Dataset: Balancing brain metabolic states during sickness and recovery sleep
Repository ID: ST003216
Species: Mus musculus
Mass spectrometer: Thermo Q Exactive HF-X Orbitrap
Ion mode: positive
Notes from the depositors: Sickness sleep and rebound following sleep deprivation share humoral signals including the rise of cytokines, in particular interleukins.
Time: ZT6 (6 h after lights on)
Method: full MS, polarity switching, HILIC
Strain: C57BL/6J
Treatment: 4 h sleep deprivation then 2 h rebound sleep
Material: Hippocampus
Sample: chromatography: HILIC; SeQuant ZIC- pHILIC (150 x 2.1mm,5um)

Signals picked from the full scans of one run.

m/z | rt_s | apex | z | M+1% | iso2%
650.4368 | 97 | 5.8e5 | - | - | -
188.1641 | 98 | 6.1e6 | - | - | -
214.1796 | 98 | 2.8e6 | - | - | -
464.3123 | 98 | 2.8e6 | - | - | -
230.2108 | 98 | 2.3e6 | - | - | -
254.2469 | 98 | 1.6e6 | - | - | -
435.2462 | 98 | 1.1e6 | - | - | -
123.1165 | 98 | 9.6e5 | - | - | -
466.3279 | 98 | 8.1e5 | - | - | -
112.0754 | 98 | 7.6e5 | - | - | -
211.1686 | 98 | 7.6e5 | - | - | -
622.4059 | 98 | 5.9e5 | - | - | -
139.0750 | 98 | 5.0e5 | - | - | -
767.5391 | 98 | 5.0e5 | - | - | -
286.3088 | 98 | 4.5e5 | - | - | -
480.3068 | 99 | 2.0e6 | 1 | 39 | -
200.1640 | 99 | 1.8e6 | - | - | -
97.0645 | 99 | 1.5e6 | - | - | -
221.1742 | 99 | 1.4e6 | - | - | -
218.1534 | 99 | 1.3e6 | - | - | -
580.3590 | 99 | 1.2e6 | - | - | -
703.5725 | 99 | 9.2e5 | - | - | -
313.3283 | 99 | 9.2e5 | - | - | -
312.1137 | 99 | 8.8e5 | - | - | -
438.2966 | 99 | 8.1e5 | - | - | -
215.1636 | 99 | 7.7e5 | - | - | -
290.1587 | 99 | 7.5e5 | - | - | -
167.1063 | 99 | 7.1e5 | - | - | -
382.2997 | 99 | 7.0e5 | - | - | -
257.2599 | 99 | 6.7e5 | - | - | -
171.1012 | 99 | 5.9e5 | - | - | -
530.3223 | 99 | 5.7e5 | - | - | -
262.1640 | 99 | 5.7e5 | - | - | -
153.1270 | 99 | 4.5e5 | - | - | -
232.1327 | 99 | 4.1e5 | - | - | -
608.3901 | 99 | 4.1e5 | - | - | -
284.3292 | 100 | 3.4e6 | - | - | -
284.3085 | 100 | 3.3e6 | - | - | -
219.0565 | 100 | 3.0e6 | - | - | -
169.0855 | 100 | 1.6e6 | - | - | -
123.0801 | 100 | 1.5e6 | - | - | -
115.0751 | 100 | 1.4e6 | - | - | -
274.2003 | 100 | 1.1e6 | - | - | -
207.1235 | 100 | 8.9e5 | - | - | -
181.1219 | 100 | 6.2e5 | - | - | -
238.9559 | 100 | 3.9e5 | - | - | -
502.2911 | 101 | 3.4e6 | 1 | 31 | -
482.3225 | 101 | 2.2e6 | - | - | -
428.3722 | 101 | 1.4e6 | - | - | -
183.1012 | 101 | 9.5e5 | - | - | -
109.0645 | 101 | 9.4e5 | - | - | -
432.2790 | 101 | 7.8e5 | - | - | -
127.1114 | 101 | 7.2e5 | - | - | -
551.3882 | 101 | 7.0e5 | - | - | -
388.2531 | 101 | 6.5e5 | - | - | -
211.0960 | 101 | 4.8e5 | - | - | -
568.3381 | 102 | 3.8e6 | 1 | 34 | -
163.1325 | 102 | 1.4e6 | - | - | -
278.1592 | 102 | 9.3e5 | - | - | -
230.1392 | 102 | 6.5e5 | - | - | -
359.2165 | 103 | 5.0e6 | 1 | 18 | -
448.3406 | 103 | 3.0e6 | 1 | 42 | -
101.0595 | 103 | 9.5e5 | - | - | -
204.1225 | 103 | 7.7e5 | - | - | -
360.0596 | 103 | 7.0e5 | - | - | -
104.1067 | 103 | 6.9e5 | - | - | -
260.2214 | 103 | 6.9e5 | - | - | -
175.1518 | 104 | 4.1e6 | - | - | -
220.1092 | 104 | 2.8e6 | - | - | -
122.0961 | 104 | 1.7e6 | - | - | -
344.2267 | 104 | 1.6e6 | - | - | -
424.3409 | 104 | 1.4e6 | 1 | 29 | -
186.1484 | 104 | 1.2e6 | - | - | -
247.0876 | 104 | 1.1e6 | - | - | -
155.1063 | 104 | 1.1e6 | - | - | -
217.0772 | 104 | 9.8e5 | - | - | -
203.0615 | 104 | 5.8e5 | - | - | -
73.0646 | 104 | 5.2e5 | - | - | -
398.3252 | 105 | 6.0e6 | 1 | 20 | -
256.1302 | 105 | 1.7e6 | - | - | -
550.3852 | 105 | 1.7e6 | - | - | -
176.0550 | 105 | 1.0e6 | - | - | -
517.4281 | 105 | 8.9e5 | - | - | -
232.1901 | 105 | 8.5e5 | - | - | -
141.0907 | 105 | 7.4e5 | - | - | -
292.2109 | 105 | 7.0e5 | - | - | -
489.3965 | 105 | 5.1e5 | - | - | -
130.5867 | 105 | 4.9e5 | - | - | -
131.0908 | 105 | 4.0e5 | - | - | -
130.5882 | 105 | 3.8e5 | - | - | -
420.2578 | 107 | 4.6e6 | 1 | 20 | -
520.3383 | 107 | 3.7e6 | 1 | 37 | -
206.1746 | 107 | 3.2e6 | - | - | -
184.0729 | 107 | 2.8e6 | - | - | -
124.0828 | 107 | 1.9e6 | - | - | -
158.1172 | 107 | 1.3e6 | - | - | -
300.2007 | 107 | 1.3e6 | - | - | -
346.2212 | 107 | 1.1e6 | - | - | -
371.3254 | 107 | 8.5e5 | - | - | -
108.0805 | 107 | 6.3e5 | - | - | -
230.2473 | 107 | 6.0e5 | - | - | -
129.0542 | 107 | 3.2e5 | - | - | -
494.3227 | 108 | 4.4e6 | 1 | 33 | 35
370.2940 | 108 | 4.2e6 | - | - | -
239.1481 | 108 | 3.3e6 | - | - | -
185.1280 | 108 | 2.3e6 | - | - | -
343.2943 | 108 | 2.2e6 | - | - | -
176.1277 | 108 | 2.1e6 | - | - | -
256.1746 | 108 | 1.4e6 | - | - | -
238.1197 | 108 | 1.3e6 | - | - | -
240.2314 | 108 | 1.2e6 | - | - | -
227.1271 | 108 | 9.9e5 | - | - | -
510.3538 | 108 | 8.2e5 | - | - | -
253.1539 | 108 | 7.6e5 | - | - | -
193.1331 | 108 | 7.4e5 | - | - | -
198.1484 | 108 | 7.2e5 | - | - | -
518.3200 | 108 | 6.6e5 | - | - | -
169.1219 | 108 | 3.4e5 | - | - | -
195.1221 | 109 | 5.2e6 | - | - | -
344.2783 | 109 | 4.3e6 | - | - | -
156.1380 | 109 | 3.9e6 | - | - | -
202.1067 | 109 | 2.5e6 | - | - | -
200.1448 | 109 | 2.4e6 | - | - | -
208.0962 | 109 | 2.1e6 | - | - | -
172.0963 | 109 | 2.1e6 | - | - | -
170.1171 | 109 | 2.1e6 | - | - | -
166.0971 | 109 | 2.1e6 | - | - | -
188.1276 | 109 | 1.7e6 | - | - | -
151.0961 | 109 | 1.3e6 | - | - | -
116.1067 | 109 | 1.3e6 | - | - | -
144.0652 | 109 | 1.3e6 | - | - | -
98.0962 | 109 | 1.2e6 | - | - | -
166.0859 | 109 | 1.1e6 | - | - | -
160.0964 | 109 | 1.1e6 | - | - | -
165.1131 | 109 | 9.9e5 | - | - | -
144.1015 | 109 | 7.4e5 | - | - | -
142.0859 | 109 | 6.8e5 | - | - | -
155.0699 | 109 | 6.4e5 | - | - | -
126.0546 | 109 | 5.4e5 | - | - | -
188.0913 | 109 | 5.4e5 | - | - | -
313.1750 | 109 | 5.2e5 | - | - | -
129.0907 | 109 | 5.1e5 | - | - | -
276.1433 | 109 | 3.9e5 | - | - | -
232.1537 | 110 | 2.9e6 | - | - | -
204.0528 | 110 | 2.4e6 | - | - | -
98.0710 | 110 | 2.3e6 | - | - | -
112.0866 | 110 | 1.7e6 | - | - | -
100.0754 | 110 | 1.2e6 | - | - | -
110.0710 | 110 | 9.8e5 | - | - | -
116.0703 | 110 | 8.5e5 | - | - | -
123.0662 | 110 | 8.1e5 | - | - | -
140.0815 | 110 | 7.9e5 | - | - | -
84.0554 | 110 | 6.9e5 | - | - | -
126.0658 | 110 | 6.7e5 | - | - | -
95.0601 | 110 | 6.6e5 | - | - | -
168.0684 | 110 | 5.7e5 | - | - | -
127.0863 | 110 | 5.5e5 | - | - | -
114.0547 | 110 | 4.3e5 | - | - | -
101.0707 | 111 | 2.1e6 | - | - | -
86.0598 | 111 | 1.9e6 | - | - | -
239.1052 | 111 | 1.6e6 | - | - | -
212.0693 | 111 | 1.2e6 | - | - | -
369.3502 | 111 | 1.1e6 | - | - | -
213.0942 | 111 | 1.1e6 | - | - | -
73.0758 | 111 | 8.4e5 | - | - | -
147.0801 | 111 | 6.4e5 | - | - | -
244.1173 | 111 | 5.2e5 | - | - | -
130.0496 | 112 | 1.8e6 | - | - | -
193.0942 | 113 | 4.2e5 | - | - | -
225.1308 | 113 | 4.2e5 | - | - | -
185.1532 | 113 | 2.9e5 | - | - | -
177.0866 | 113 | 2.8e5 | - | - | -
125.0359 | 114 | 1.2e6 | - | - | -
315.1573 | 114 | 1.1e6 | - | - | -
189.0864 | 114 | 3.9e5 | - | - | -
210.1331 | 116 | 5.0e6 | - | - | -
176.9708 | 116 | 2.6e6 | - | - | -
122.0809 | 116 | 2.0e6 | - | - | -
212.0886 | 116 | 1.4e6 | - | - | -
212.0897 | 116 | 1.3e6 | - | - | -
387.3567 | 116 | 5.7e5 | 1 | 33 | -
355.0687 | 116 | 4.1e5 | - | - | -
147.0760 | 116 | 3.5e5 | - | - | -
198.9527 | 116 | 3.3e5 | - | - | -
280.1618 | 116 | 2.9e5 | - | - | -
224.1275 | 117 | 3.8e6 | - | - | -
212.1006 | 117 | 1.3e6 | - | - | -
213.0918 | 117 | 4.9e5 | - | - | -
308.0901 | 117 | 4.6e5 | - | - | -
120.0652 | 117 | 3.9e5 | - | - | -
157.1219 | 117 | 3.6e5 | - | - | -
222.1119 | 117 | 3.1e5 | - | - | -
166.1070 | 117 | 2.8e5 | - | - | -
234.0764 | 118 | 3.0e6 | - | - | -
423.1814 | 118 | 1.2e6 | - | - | -
148.0964 | 118 | 5.3e5 | - | - | -
447.1152 | 118 | 5.2e5 | - | - | -
462.3774 | 118 | 4.3e5 | - | - | -
219.1738 | 118 | 4.1e5 | - | - | -
445.1634 | 118 | 3.4e5 | - | - | -
